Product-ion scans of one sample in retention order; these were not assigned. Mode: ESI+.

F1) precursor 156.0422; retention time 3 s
156.0422   100.0
113.9640   64.4
131.9744   36.9
72.9378   35.9
90.9483   17.2
115.9645   16.6
74.0972   15.0
130.0632   12.7
133.9742   5.6
108.9584   4.9
114.9664   4.7
74.9382   4.7
73.9385   3.9
132.9769   3.4
114.9492   2.9
132.9593   2.3
72.0041   2.1

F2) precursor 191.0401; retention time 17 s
191.0403   100.0
173.0297   21.4
62.9825   6.0
174.0140   1.3
134.0187   1.3
174.9981   0.7
174.0331   0.5

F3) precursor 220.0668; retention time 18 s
177.0611   100.0
220.0667   63.0
159.0505   57.4
104.9927   20.3
87.9775   19.8
203.0393   14.5
80.9484   14.1
62.9824   9.6
162.0501   9.5
160.0542   5.5
178.0651   4.2
86.9935   3.9
82.9454   3.3
162.0138   2.4

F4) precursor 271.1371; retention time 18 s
214.0062   100.0
135.0029   60.0
96.9222   16.5
80.9485   11.4
140.0682   9.3
212.9745   6.9
82.9456   5.6
62.9825   5.2
234.9820   2.6

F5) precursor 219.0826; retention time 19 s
219.0830   100.0
177.0611   92.0
159.0505   91.0
62.9825   17.0
162.0502   14.8
87.9776   12.0
203.0400   11.0
86.9935   8.2
202.0712   4.0
85.0291   3.6
162.0138   3.4
97.0288   3.0
82.9452   2.9
130.0499   2.9
156.0657   2.8
88.0400   2.8
202.0551   2.8
90.0555   2.1

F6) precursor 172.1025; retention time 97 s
148.9771   100.0
172.1029   43.5
149.9405   35.4
154.1229   22.6
125.9613   21.6
130.9667   19.1
150.0143   16.4
107.9509   12.8
122.0197   11.4
89.9405   6.2
72.0456   5.8
56.0503   5.8
90.9037   5.4
155.1252   5.4
123.0434   5.1
71.9298   4.9
87.1210   4.8

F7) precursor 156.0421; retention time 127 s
156.0421   100.0
113.9639   75.5
72.9378   58.5
131.9743   47.8
90.9483   26.2
115.9641   22.6
74.0972   14.7
130.0631   10.4
114.9668   8.0
133.9746   7.9
74.9381   7.1
132.9767   4.7
108.9585   4.7
56.9657   3.4

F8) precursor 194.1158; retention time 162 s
194.1169   100.0
135.0441   45.7
58.0659   15.0
84.9600   2.2
107.0497   2.1
136.0470   1.3

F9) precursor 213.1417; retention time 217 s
213.1415   100.0
145.0425   39.7
195.1316   21.1
129.0481   20.1
197.1106   11.7
149.9400   7.1
131.0277   6.7
84.9605   5.9
179.0990   5.7
147.0220   4.5
75.0567   4.0

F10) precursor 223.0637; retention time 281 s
223.0629   100.0
219.0909   51.8
199.9969   33.6
176.9803   31.0
56.9656   15.8
108.1405   11.9
126.9237   11.5

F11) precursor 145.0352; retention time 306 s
122.0195   100.0
121.9665   13.4
84.9603   12.1
97.0081   7.9
145.0352   4.3
62.9298   2.9
102.9708   2.3

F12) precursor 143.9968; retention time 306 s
122.0194   100.0
84.9602   53.2
121.9664   18.2
79.0185   15.9
102.9707   13.9
88.0237   12.1
97.0081   9.3
120.9810   7.3
120.0238   7.0
56.9656   4.2
62.9297   3.1
134.0126   3.1
103.9559   2.6
70.0133   2.4

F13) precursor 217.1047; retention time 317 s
217.1048   100.0
157.0255   16.8
80.9484   13.6
139.1245   8.4
164.8543   7.7

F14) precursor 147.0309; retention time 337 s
124.0151   100.0
123.9645   27.5
142.0256   18.9
130.0287   9.8
122.0197   8.3
147.0309   6.5
97.0080   5.9
64.9280   5.3
111.9952   3.8
105.9540   3.3
88.9531   3.1
102.9897   2.2
104.9085   2.0

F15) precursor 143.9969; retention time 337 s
122.0194   100.0
84.9603   61.7
79.0185   34.1
121.9663   30.6
88.0237   25.1
102.9707   16.8
120.9811   9.1
56.9655   7.9
97.0080   7.9
134.0126   5.2
120.0237   5.2
70.0133   4.3
62.9299   4.0
78.9976   2.9
116.0016   2.4
140.0293   2.3
120.9651   2.1

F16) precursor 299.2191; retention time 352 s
299.2187   100.0
282.2779   10.5
99.0922   9.7
276.1532   8.1
236.9787   7.1
254.8122   7.1
234.1300   6.4
82.9017   5.9
72.9347   5.9
266.0662   5.7
50.0649   5.0

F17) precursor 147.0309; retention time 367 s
124.0151   100.0
123.9646   50.1
142.0255   14.7
130.0286   11.8
64.9280   10.4
119.0858   9.0
122.0198   6.5
97.0080   4.8
147.0312   4.8
91.0551   3.4
119.0495   3.1
111.9949   2.5
105.9542   2.5

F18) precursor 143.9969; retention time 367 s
122.0194   100.0
84.9603   89.6
79.0185   67.7
121.9664   66.2
88.0237   63.1
102.9706   21.4
120.9811   13.5
56.9656   12.7
62.9298   10.3
70.0133   7.8
134.0126   7.4
97.0080   6.3
120.9653   6.2
120.0240   5.9
103.9560   5.0
116.0022   3.8
90.0201   3.5
97.0291   3.0
100.1126   2.8
138.9913   2.7
119.9605   2.5
60.9585   2.3

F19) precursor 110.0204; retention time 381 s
87.0046   100.0
96.0098   16.0
77.9993   5.1
88.0047   4.9
72.9377   4.9
97.0098   4.2
86.0069   3.4
90.9481   2.9

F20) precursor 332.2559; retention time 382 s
332.2560   100.0
183.2416   2.3
62.4182   2.0
73.4732   2.0
83.3321   1.9
164.6194   1.9
73.2110   1.9
51.2021   1.4

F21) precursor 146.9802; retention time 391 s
124.0151   100.0
123.9646   89.1
142.0259   17.0
64.9280   15.5
105.9544   10.2
130.0291   8.9
122.0195   7.6
97.0080   6.3
119.0857   4.8
124.9683   3.9
146.9806   3.5
68.9871   2.6
56.9654   2.5

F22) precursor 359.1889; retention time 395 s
341.1787   100.0
320.2560   67.2
359.1887   54.5
321.2592   28.1
342.1826   9.6
56.9656   8.2
247.0647   6.7
146.9964   6.5
322.2611   4.6
351.3172   2.9
87.9399   2.7

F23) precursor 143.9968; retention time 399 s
121.9663   100.0
79.0185   60.6
84.9602   58.4
88.0237   57.3
122.0194   45.9
62.9298   17.8
102.9707   12.7
120.9651   10.5
56.9656   10.3
103.9557   9.4
120.9809   5.6
97.0080   4.9
134.0128   4.8
97.0288   4.5
70.0133   3.8
120.0244   2.7
116.9720   2.5
91.0279   2.3
60.9585   2.0

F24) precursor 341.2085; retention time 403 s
301.1414   100.0
341.2083   13.5
313.8368   5.6
289.8424   5.0
307.1949   4.6

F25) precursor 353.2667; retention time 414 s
353.2661   100.0
318.2390   11.8
81.0190   5.7
271.7812   5.2
80.9481   5.2
81.9740   4.8
263.0630   4.8
104.9744   4.7

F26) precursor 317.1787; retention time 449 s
317.1782   100.0
56.9656   9.6
259.1296   5.1
51.9801   4.6
112.0029   4.6

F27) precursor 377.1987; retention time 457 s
302.2455   100.0
303.2488   54.9
57.0707   15.0
258.8727   6.7
243.8040   6.6
153.1890   6.4
141.8343   6.4
61.8880   5.5

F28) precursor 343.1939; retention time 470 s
343.1939   100.0
56.9656   8.9
227.9215   5.9
60.0440   4.9
72.9655   4.7

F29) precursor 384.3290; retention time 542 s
384.3290   100.0
92.0531   10.7
80.9486   8.1
120.9569   6.9
120.1530   5.9

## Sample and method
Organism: Rattus norvegicus
Acquired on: Q Exactive
Study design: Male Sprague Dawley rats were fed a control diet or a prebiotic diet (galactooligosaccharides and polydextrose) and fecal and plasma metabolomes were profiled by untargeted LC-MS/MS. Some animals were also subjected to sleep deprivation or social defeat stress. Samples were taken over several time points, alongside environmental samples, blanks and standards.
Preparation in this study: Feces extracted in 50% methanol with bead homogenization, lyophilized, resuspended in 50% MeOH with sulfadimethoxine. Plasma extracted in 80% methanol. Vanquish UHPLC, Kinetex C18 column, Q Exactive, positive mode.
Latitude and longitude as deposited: 42.06 N, 87.67 W
Treatment: prebiotic diet (GOS and polydextrose)
Time: time point 4
Extract: methanol-water methanol-water (4:1)
Material: blood plasma
Method: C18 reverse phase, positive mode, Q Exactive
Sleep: ad libitum
Strain: Sprague Dawley
Project: ONR Primary - Stool and Plasma
